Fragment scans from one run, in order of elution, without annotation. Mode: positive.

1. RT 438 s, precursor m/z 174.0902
92.0370 65;
106.0527 10;
111.0555 4;
132.0558 5;
133.0636 85;
134.0714 3;
147.0793 10;
174.0903 100

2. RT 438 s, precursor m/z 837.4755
169.9187 3;
203.8786 4;
270.9870 13;
299.1966 7;
303.3513 4;
307.2771 4;
329.0290 19;
456.3972 4;
512.2482 3;
581.2378 22;
583.2517 29;
614.2603 4;
837.4786 100

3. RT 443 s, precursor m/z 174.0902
92.0370 62;
106.0527 10;
111.0554 4;
132.0557 4;
133.0636 86;
134.0716 2;
147.0791 9;
174.0902 100

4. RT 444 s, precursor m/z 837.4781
91.0575 5;
245.2615 3;
270.9600 4;
270.9852 19;
291.9197 4;
298.7891 4;
329.0257 18;
342.9954 4;
459.9772 4;
581.2377 27;
583.2537 34;
837.4771 100

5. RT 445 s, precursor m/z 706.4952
87.1011 2;
89.0534 3;
146.9831 2;
251.8917 3;
255.2316 7;
283.2640 3;
327.0790 10;
383.1416 34;
439.2037 48;
495.2661 100;
517.4276 11;
551.3290 57;
607.3923 66;
663.4553 38

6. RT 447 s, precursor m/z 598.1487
91.0575 45;
149.0453 5;
167.0558 27;
223.0643 36;
225.0436 30;
227.0229 7;
268.9785 5;
281.0506 11;
283.0305 9;
285.0101 18;
297.0821 8;
299.0622 100;
341.0559 10;
342.9966 4;
355.0708 31;
359.0292 27;
418.9943 6;
475.0045 9

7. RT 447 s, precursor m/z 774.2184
91.0576 11;
112.0871 10;
149.0455 5;
167.0558 10;
181.0715 9;
184.0741 4;
225.0434 5;
237.0798 100;
239.0954 7;
285.0103 3;
299.0622 37;
344.9758 4;
355.0704 4;
359.0290 17;
415.0372 4;
429.0902 6;
503.1103 5;
591.4379 3

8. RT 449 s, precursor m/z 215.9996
87.9771 100;
97.0763 3;
107.0607 4;
121.0459 2;
134.0715 9;
173.9888 68;
175.0979 13;
189.1116 2;
200.2174 2

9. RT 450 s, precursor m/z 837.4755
228.1656 3;
270.9871 14;
329.0286 19;
485.0025 3;
540.4607 4;
581.2422 19;
583.2496 30;
625.4561 3;
837.4775 100

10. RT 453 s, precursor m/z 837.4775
88.1101 4;
122.9849 3;
159.8015 4;
260.9289 5;
270.9866 14;
299.1958 5;
329.0281 21;
338.1242 4;
367.1126 4;
543.6058 4;
581.2321 16;
583.2548 33;
837.4795 100

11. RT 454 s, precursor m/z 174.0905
92.0371 66;
106.0527 9;
111.0556 4;
132.0559 5;
133.0637 85;
134.0715 2;
147.0794 9;
174.0904 100

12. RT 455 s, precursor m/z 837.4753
132.0477 4;
198.9659 4;
270.9861 11;
299.1961 8;
329.0286 15;
342.6521 4;
481.3127 4;
574.1276 5;
581.2350 17;
583.2515 34;
837.4766 100

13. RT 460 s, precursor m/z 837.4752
270.9868 11;
299.0627 3;
329.0287 13;
355.0706 4;
428.9829 4;
581.2358 20;
583.2535 28;
837.4784 100

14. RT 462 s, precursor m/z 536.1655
91.0575 12;
149.0452 13;
167.0557 28;
221.0851 3;
223.0636 4;
225.0435 4;
239.0956 8;
281.0513 11;
283.0305 7;
299.0621 100;
344.9767 15;
359.0275 10;
415.0377 9;
503.1064 4

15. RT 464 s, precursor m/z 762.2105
91.0575 90;
167.0559 44;
181.0712 26;
198.9745 12;
223.0638 38;
225.0430 27;
237.0796 52;
238.0806 16;
239.0766 16;
239.0974 12;
285.0094 55;
299.0626 100;
355.0708 90;
359.0291 75;
361.0288 13;
371.1019 12;
429.0889 27;
536.4413 17

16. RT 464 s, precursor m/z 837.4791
91.0575 10;
91.8704 5;
103.0887 3;
146.8448 4;
223.0645 4;
225.0420 5;
270.9857 10;
286.0112 4;
299.1959 4;
329.0270 19;
356.0714 6;
357.0717 6;
359.0285 5;
413.9504 4;
581.2378 21;
583.2545 32;
700.7293 4;
837.4785 100

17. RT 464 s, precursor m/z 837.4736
88.0864 3;
91.0578 8;
94.1319 3;
107.0959 3;
223.0672 4;
270.9863 14;
288.9974 5;
299.0626 5;
300.0631 7;
301.0574 7;
329.0289 22;
355.0684 4;
356.0720 8;
464.7611 4;
581.2388 24;
583.2530 28;
737.3815 4;
837.4777 100

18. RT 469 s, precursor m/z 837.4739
91.0576 9;
93.0895 5;
108.8665 5;
115.0085 5;
223.0644 6;
231.7379 5;
270.9857 12;
286.0067 5;
299.0630 6;
329.0287 22;
356.0713 6;
357.0659 5;
358.0719 5;
360.2112 5;
581.2345 26;
583.2536 39;
657.1379 6;
837.4773 100

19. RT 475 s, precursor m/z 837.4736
91.0571 4;
94.8981 3;
137.1500 4;
195.0027 4;
201.8271 4;
270.9856 13;
329.0269 13;
343.7824 5;
356.0714 5;
581.2362 21;
583.2578 31;
629.6607 4;
837.4767 100

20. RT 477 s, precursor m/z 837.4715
91.0575 6;
114.1200 6;
115.8719 5;
171.2092 6;
184.1780 5;
195.9071 7;
263.2516 5;
270.9865 12;
299.1944 9;
329.0277 24;
335.1492 5;
537.0401 7;
554.1188 7;
581.2376 27;
583.2570 38;
751.0730 6;
767.4463 8;
837.4770 100

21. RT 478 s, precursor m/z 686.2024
91.0575 100;
149.0450 15;
167.0556 47;
225.0431 38;
239.0952 47;
241.0923 18;
285.0095 24;
287.0077 15;
299.0621 22;
355.0703 26;
356.0708 15;
357.0687 31;
359.0289 70;
360.0293 39;
361.0270 82;
429.0893 25;
430.0899 17;
431.0875 48

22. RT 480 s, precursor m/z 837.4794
81.0310 4;
90.0866 4;
270.9858 14;
329.0283 13;
355.0740 6;
448.6783 5;
479.6934 6;
531.4567 5;
581.2327 22;
583.2511 33;
684.1400 5;
837.4763 100

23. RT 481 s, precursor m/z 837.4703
169.2140 5;
270.6996 6;
270.9861 14;
329.0278 17;
562.2241 5;
581.2361 20;
583.2512 42;
768.5352 6;
837.4771 100

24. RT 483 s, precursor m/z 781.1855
91.8649 12;
116.8950 5;
184.0733 24;
185.0779 6;
186.0779 9;
220.0626 5;
781.1880 100

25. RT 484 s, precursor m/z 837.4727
91.0574 5;
91.8651 6;
98.1240 3;
269.3306 4;
270.9850 16;
299.1972 5;
329.0282 17;
391.2500 3;
392.8086 4;
407.4418 4;
581.2387 23;
583.2552 35;
627.5121 4;
837.4781 100

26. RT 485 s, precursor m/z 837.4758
86.0966 4;
146.9815 4;
184.0736 19;
185.0769 2;
195.0033 11;
270.9862 12;
286.9914 7;
288.9967 3;
299.1956 3;
301.2112 3;
329.0285 15;
559.5959 2;
581.2373 22;
583.2530 33;
633.4587 2;
665.4662 6;
837.4772 100

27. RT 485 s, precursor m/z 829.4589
81.0701 5;
83.0858 3;
86.0964 2;
95.0857 4;
97.1014 2;
109.1015 3;
121.1013 4;
135.1169 3;
184.0735 20;
185.0771 3;
198.9745 52;
203.0526 4;
265.0090 4;
283.0193 100;
317.2074 3;
547.4722 9;
569.4557 5;
829.4661 26

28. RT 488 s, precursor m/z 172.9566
90.9033 34;
97.0078 2;
99.0033 10;
108.9138 3;
122.0194 55;
131.9299 30;
132.0037 15;
145.0354 3;
149.9406 100;
150.0144 88;
167.9512 10;
172.9565 8

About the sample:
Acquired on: Q Exactive
Study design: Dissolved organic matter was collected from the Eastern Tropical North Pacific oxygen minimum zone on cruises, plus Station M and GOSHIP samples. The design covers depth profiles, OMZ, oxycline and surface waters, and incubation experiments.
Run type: blank
Method: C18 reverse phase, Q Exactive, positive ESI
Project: Lab ETNP 2017 and 2018
Keywords: DOM, marine metabolomes
